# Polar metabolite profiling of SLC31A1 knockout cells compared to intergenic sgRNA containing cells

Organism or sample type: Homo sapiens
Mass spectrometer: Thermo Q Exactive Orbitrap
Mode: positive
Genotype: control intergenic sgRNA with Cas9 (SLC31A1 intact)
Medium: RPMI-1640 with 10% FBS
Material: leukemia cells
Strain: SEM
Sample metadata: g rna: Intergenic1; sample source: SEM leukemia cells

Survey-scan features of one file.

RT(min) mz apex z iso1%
0.45 171.113 4.0e6 - -
0.63 171.113 3.9e6 - -
1.12 171.113 3.9e6 - -
1.52 790.559 4.3e6 1 45
1.54 904.589 3.7e6 1 51
1.54 84.508 2.9e6 - -
1.56 832.583 9.1e6 1 53
1.56 674.285 3.0e6 1 33
1.56 769.554 2.6e6 - -
1.58 806.567 9.4e6 1 53
1.58 124.087 5.8e6 - -
1.58 836.612 5.6e6 1 46
1.58 654.331 2.7e6 1 31
1.60 810.598 2.1e7 1 50
1.60 808.583 1.9e7 1 48
1.60 391.284 1.8e7 1 26
1.60 834.599 1.0e7 1 52
1.60 149.023 1.0e7 1 9
1.60 784.582 9.7e6 1 50
1.60 105.033 3.2e6 - -
1.60 766.535 2.5e6 1 48
1.61 732.552 2.7e7 1 46
1.61 758.567 1.6e7 1 52
1.61 782.567 1.0e7 1 49
1.61 184.073 6.7e6 1 5
1.61 794.603 4.1e6 1 54
1.61 84.508 3.9e6 - -
1.61 814.629 3.7e6 1 52
1.61 752.556 3.6e6 1 48
1.61 772.582 3.5e6 - -
1.61 768.587 3.2e6 1 48
1.61 780.551 3.1e6 1 52
1.63 760.582 7.8e7 1 48
1.63 786.598 4.8e7 1 48
1.63 768.550 5.6e6 - -
1.63 399.250 4.9e6 - -
1.63 730.537 2.9e6 1 44
1.65 788.613 4.4e7 1 48
1.65 105.033 1.7e7 - -
1.65 744.588 2.5e6 1 41
1.67 343.153 3.6e7 1 21
1.67 734.567 9.5e6 1 47
1.67 746.567 8.8e6 1 44
1.67 706.536 6.6e6 1 43
1.67 796.618 4.4e6 1 55
1.67 77.038 4.0e6 - -
1.67 718.572 3.3e6 1 49
1.69 163.075 1.4e8 1 10
1.69 376.259 1.5e7 1 23
1.69 360.180 1.4e7 1 21
1.69 746.604 5.7e6 1 51
1.69 774.597 4.5e6 1 49
1.69 744.552 3.5e6 - -
1.71 393.285 2.2e7 1 20
1.71 149.053 4.6e6 - -
1.73 703.573 1.9e7 1 43
1.73 470.068 2.7e6 - -
1.75 332.149 1.2e8 1 19
1.75 105.033 2.6e7 1 7
1.75 265.179 3.6e6 - -
1.75 321.242 2.3e6 1 21
1.75 813.681 2.3e6 - -
1.77 149.060 7.6e8 1 11
1.77 315.122 2.1e8 1 18
1.77 118.065 5.5e7 1 9
1.77 442.037 1.5e7 1 21
1.77 474.009 7.2e6 1 24
1.77 77.038 5.1e6 - -
1.79 260.164 4.8e6 1 17
1.79 207.174 2.6e6 - -
1.81 205.159 6.3e6 - -
1.81 149.012 2.6e6 - -
1.82 149.064 5.9e6 1 11
1.82 311.185 4.6e6 1 23
1.84 149.066 5.8e6 - -
1.84 149.068 2.4e6 - -
1.86 337.104 3.3e6 1 24
1.88 239.128 8.4e6 1 15
1.88 85.076 5.2e6 - -
1.90 124.087 8.1e6 - -
1.92 160.043 5.2e6 - -
1.94 264.078 8.2e6 1 13
1.96 211.096 1.1e7 1 12
2.00 160.043 1.6e7 1 7
2.00 335.105 1.5e7 1 17
2.00 176.071 9.9e6 1 10
2.09 226.180 9.0e6 1 15
2.09 244.191 3.3e6 1 15
2.15 459.067 1.5e7 1 24
2.19 124.087 4.6e6 - -
2.25 192.159 2.2e7 1 10
2.25 239.148 5.7e6 1 10
2.25 222.031 5.4e6 1 11
2.25 445.051 2.9e6 1 23
2.25 155.081 2.3e6 - -
2.27 153.102 7.8e6 1 8
2.27 239.139 4.2e6 1 13
2.27 137.071 4.1e6 - -
2.29 171.113 5.4e6 - -
2.33 212.095 1.8e7 1 8
2.34 195.123 7.0e6 1 8
2.34 140.082 2.5e6 - -
2.38 114.091 3.8e6 1 6
2.40 139.087 6.6e6 1 8
2.40 141.066 3.4e6 1 6
2.42 118.086 3.6e6 - -
2.44 121.076 2.5e6 - -
2.46 167.081 1.0e8 1 9
2.48 149.071 1.0e7 1 9
2.48 168.065 4.4e6 1 10
2.48 181.026 3.0e6 1 5
2.50 171.113 7.9e6 - -
2.52 169.097 4.5e6 - -
2.54 172.133 4.2e6 1 9
2.58 124.087 4.2e6 - -
2.59 125.071 1.5e7 1 6
2.59 185.092 1.1e7 1 9
2.63 171.113 8.2e6 1 10
2.65 169.097 1.0e7 - -
2.65 95.060 5.4e6 1 5
2.65 151.096 4.7e6 1 6
2.67 155.081 8.7e6 - -
2.69 124.087 4.1e6 - -
2.71 198.076 5.5e6 1 10
2.73 140.034 3.0e6 1 8
2.75 187.060 3.4e7 1 9
2.75 157.097 4.0e6 1 8
2.77 197.092 6.3e6 1 11
2.81 111.055 3.7e6 1 6
2.81 171.076 2.3e6 1 10
2.83 169.097 2.6e7 1 8
2.83 124.087 9.6e6 - -
2.84 155.081 1.4e8 - -
2.84 171.113 8.5e6 - -
2.88 138.055 5.6e6 1 8
2.88 157.061 4.2e6 1 10
2.88 182.092 2.3e6 1 13
2.90 138.074 3.1e6 1 6
2.92 83.060 2.2e7 1 5
2.92 221.055 9.7e6 1 10
2.94 212.055 1.4e7 1 10
2.94 123.055 5.0e6 - -
2.94 104.071 3.0e6 - -
2.96 178.097 3.3e6 1 9
2.96 109.076 2.5e6 1 11
2.96 233.059 2.3e6 - -
2.98 155.081 4.8e8 1 8
2.98 137.071 5.9e7 1 8
2.98 156.079 3.4e6 1 8
2.98 179.081 2.5e6 1 8
3.00 209.092 7.1e6 1 11
3.00 228.086 5.8e6 1 10
3.00 118.086 3.9e6 - -
3.00 196.060 3.7e6 1 12
3.02 159.076 4.4e6 1 6
3.02 227.102 3.7e6 - -
3.02 191.081 3.4e6 1 11
3.04 123.055 7.2e6 1 9
3.07 168.065 4.0e6 1 11
3.07 281.113 2.4e6 1 15
3.11 324.064 7.0e6 1 14
3.11 184.060 3.9e6 - -
3.11 199.108 2.4e6 1 10
3.13 417.020 5.0e6 1 19
3.13 120.065 2.7e6 - -
3.17 141.066 2.3e7 1 6
3.25 146.081 5.4e6 1 6
3.25 95.060 5.3e6 1 5
3.27 113.071 5.5e7 1 6
3.27 126.055 1.4e7 1 7
3.27 149.071 7.6e6 - -
3.27 118.086 3.7e6 1 7
3.27 198.076 3.1e6 1 11
3.27 88.076 2.7e6 - -
3.31 187.071 3.7e6 1 10
3.32 183.076 3.2e6 1 8
3.36 217.071 7.5e6 1 9
3.36 201.087 5.3e6 1 9
3.38 127.039 6.7e6 1 9
3.40 137.071 1.6e7 1 8
3.40 139.087 1.2e7 1 8
3.42 121.076 9.4e6 1 6
3.42 126.055 4.2e6 - -
3.42 118.086 4.1e6 - -
3.44 289.091 4.9e6 1 14
3.46 127.039 7.7e6 1 8
3.46 208.081 5.4e6 1 10
3.48 343.130 5.2e6 1 14
3.48 153.066 4.7e6 - -
3.50 185.092 6.2e8 1 9
3.50 207.074 6.7e6 1 6
3.50 120.068 4.8e6 1 9
3.52 167.081 6.9e7 1 9
3.52 186.089 3.9e6 - -
3.52 193.078 3.4e6 - -
3.53 149.071 2.4e7 1 9
3.53 185.083 5.0e6 - -
3.55 127.087 3.0e7 1 6
3.57 221.092 7.8e6 1 14
3.57 170.081 5.5e6 1 10
3.57 239.102 3.4e6 1 17
3.57 257.113 3.2e6 1 13
3.59 126.055 7.0e6 - -
3.59 185.085 3.5e6 - -
3.61 95.060 2.1e7 1 5
3.63 113.071 3.9e8 1 0
3.63 114.074 2.2e7 1 2
3.63 232.154 1.1e7 1 12
3.67 176.092 5.5e6 1 9
3.67 125.071 3.6e6 - -
3.69 477.949 1.3e7 1 18
3.71 878.875 3.0e6 - -
3.73 171.076 3.6e7 - -
3.74 124.087 8.2e6 - -
3.74 81.045 5.3e6 - -
3.76 99.055 4.0e7 1 5
3.76 479.944 2.4e6 - -
3.78 168.065 1.0e7 1 9
3.80 143.081 5.0e7 1 7
3.80 125.071 1.3e7 1 7
3.80 873.920 5.9e6 1 44
3.82 171.076 7.9e7 1 8
3.82 174.076 1.8e7 1 8
3.82 450.933 1.3e7 1 15
3.82 466.907 4.3e6 1 19
3.86 144.065 2.7e6 - -
3.86 155.045 2.4e6 1 8
3.90 162.076 2.0e7 1 6
3.92 212.055 3.3e6 - -
3.96 410.940 5.8e6 - -
3.99 153.066 8.3e6 1 7
4.01 118.086 3.9e6 - -
4.05 445.977 2.1e8 1 18
4.05 228.086 3.6e6 1 12
4.07 213.087 3.3e6 - -
4.09 118.086 3.7e6 - -
4.11 176.092 8.9e6 1 8
4.11 204.087 3.2e6 - -
4.13 157.097 1.5e7 1 8
4.15 124.087 3.8e6 - -
4.15 203.055 3.1e6 1 11
4.17 81.045 2.9e6 1 5
4.18 138.055 1.8e7 1 8
4.18 118.086 3.1e6 - -
4.20 156.065 1.4e7 1 8
4.24 174.076 1.8e7 1 9
4.24 139.050 2.4e6 - -
4.30 257.076 3.5e6 - -
4.36 162.076 3.4e7 1 7
4.36 125.071 3.2e7 - -
4.36 144.079 3.4e6 1 7
4.38 143.081 4.4e8 1 7
4.39 215.102 2.4e7 1 10
4.39 173.092 4.3e6 - -
4.39 83.060 2.3e6 - -
4.41 126.074 2.4e6 - -
4.43 143.076 2.3e6 - -
4.49 144.085 1.3e7 - -
4.49 171.076 6.1e6 - -
4.51 251.102 6.4e6 1 15
4.51 287.123 4.4e6 - -
4.53 114.066 3.0e6 - -
4.55 173.092 1.1e7 1 8
4.55 269.113 4.3e6 1 15
4.55 295.109 2.8e6 1 17
4.59 186.076 2.0e7 1 9
4.62 129.066 4.1e7 1 6
4.62 114.066 6.4e6 1 5
4.64 117.085 1.1e7 1 4
4.64 111.055 7.6e6 1 5
4.66 125.071 8.9e6 - -
4.68 83.060 2.5e6 - -
4.70 157.061 2.7e6 1 8
4.87 187.108 3.0e6 1 10
4.89 201.087 5.1e7 1 10
4.89 220.118 9.0e6 1 9
4.89 120.065 4.2e6 - -
4.89 88.076 3.2e6 1 4
4.89 186.087 2.3e6 1 9
4.91 165.066 4.9e6 1 9
5.03 120.081 1.2e7 1 8
5.03 175.110 2.3e6 - -
5.05 166.086 1.3e7 1 11
5.06 176.113 3.0e7 - -
5.06 129.105 2.9e7 - -
5.06 378.968 4.4e6 - -
5.06 812.976 2.2e6 - -
5.08 206.102 5.9e6 1 8
5.08 128.101 2.2e6 - -
5.12 129.066 7.2e6 1 6
5.12 111.055 3.2e6 - -
5.18 140.107 3.8e6 1 10
5.20 414.005 2.1e8 1 18
5.20 810.979 1.1e7 1 66
5.22 173.092 1.9e7 - -
5.24 413.994 3.7e6 - -
5.26 809.976 3.0e7 - -
5.33 183.076 9.0e6 1 8
5.33 256.092 4.0e6 1 14
5.33 353.116 2.8e6 1 18
5.35 137.071 6.9e6 - -
5.35 197.092 4.2e6 1 9
5.35 118.086 3.4e6 - -
5.35 184.060 3.2e6 1 11
5.35 143.081 2.7e6 - -
5.35 127.050 2.6e6 - -
5.35 154.050 2.4e6 1 10
5.37 173.092 3.6e8 1 8
5.37 171.076 7.5e6 - -
5.37 227.102 3.8e6 1 10
5.37 275.076 2.9e6 1 12
5.37 258.097 2.6e6 1 10
5.37 213.087 2.4e6 - -
5.39 120.065 3.3e6 1 6
5.39 294.154 3.3e6 - -
5.39 188.092 2.5e6 1 9
5.41 155.081 2.8e7 1 7
5.41 137.071 8.1e6 1 8
5.41 232.081 3.9e6 - -
5.41 173.084 3.5e6 - -
5.41 174.090 2.7e6 1 7
5.43 216.086 3.7e6 - -
5.43 214.071 3.5e6 1 10
5.43 173.100 2.7e6 - -
5.45 173.084 2.5e6 - -
5.45 173.098 2.3e6 - -
5.47 111.055 3.2e7 1 6
5.47 129.066 1.7e7 1 5
5.47 112.039 3.9e6 1 7
5.49 130.050 4.0e6 1 6
5.50 175.071 2.7e6 - -
5.52 86.096 1.4e7 - -
5.52 118.086 4.7e6 - -
5.54 158.117 3.0e7 1 8
5.54 139.119 3.0e7 - -
5.54 83.060 2.9e6 - -
5.56 86.060 3.4e6 - -
5.58 86.096 1.7e7 1 5
5.58 171.076 1.2e7 - -
5.60 132.102 4.8e7 1 7
5.60 139.119 3.4e7 1 0
5.60 92.110 1.1e7 - -
5.60 104.070 5.0e6 1 5
5.62 159.076 6.3e7 1 7
5.62 141.066 8.5e6 1 7
5.62 230.113 3.0e6 1 10
5.66 124.087 2.8e6 - -
5.71 192.087 1.7e8 1 8
5.71 215.055 4.3e6 - -
5.73 156.065 3.8e6 1 9
5.73 176.092 3.6e6 1 9
5.75 225.087 2.4e6 1 10
5.77 206.102 1.3e7 1 8
5.77 174.076 4.3e6 - -
5.77 144.065 2.7e6 1 7
5.79 204.123 1.4e7 1 10
5.79 418.960 2.5e6 - -
5.81 250.092 2.4e6 1 8
5.85 217.118 4.2e6 1 12
5.85 168.065 3.9e6 1 9
5.87 186.076 1.6e7 1 9
5.89 222.097 1.8e7 1 9
5.89 171.076 1.3e7 - -
5.89 153.066 3.0e6 1 8
5.89 239.139 2.6e6 - -
5.91 92.110 8.2e6 - -
5.94 83.060 2.5e6 1 8
5.96 133.105 2.8e6 1 5
6.00 187.071 3.0e6 1 9
6.02 132.102 4.9e7 1 6
6.02 139.119 3.6e7 - -
6.02 86.096 2.3e7 1 5
6.02 92.110 1.5e7 - -
6.06 118.086 1.3e8 1 0
6.06 217.082 8.3e6 1 10
6.08 102.055 2.1e7 - -
6.08 231.097 1.7e7 1 9
6.08 119.090 7.5e6 1 9
6.14 102.055 3.6e7 - -
6.19 156.072 6.0e6 - -
6.19 121.069 2.8e6 - -
6.19 138.049 2.4e6 - -
6.25 102.055 7.9e7 - -
6.25 176.092 5.9e6 1 8
6.27 299.123 5.4e6 1 14
6.31 188.071 4.1e6 1 12
6.31 209.092 2.6e6 1 12
6.31 199.108 2.5e6 - -
6.35 83.060 3.1e6 - -
6.35 109.063 2.3e6 - -
6.37 156.072 2.2e7 - -
6.37 138.049 8.9e6 - -
6.37 150.058 5.7e6 1 7
6.37 133.032 2.9e6 1 6
6.39 185.092 2.2e7 1 9
6.39 275.123 7.1e6 1 12
6.39 119.082 4.6e6 - -
6.39 72.044 4.1e6 1 5
6.40 203.103 2.0e8 1 9
6.40 155.081 5.3e6 - -
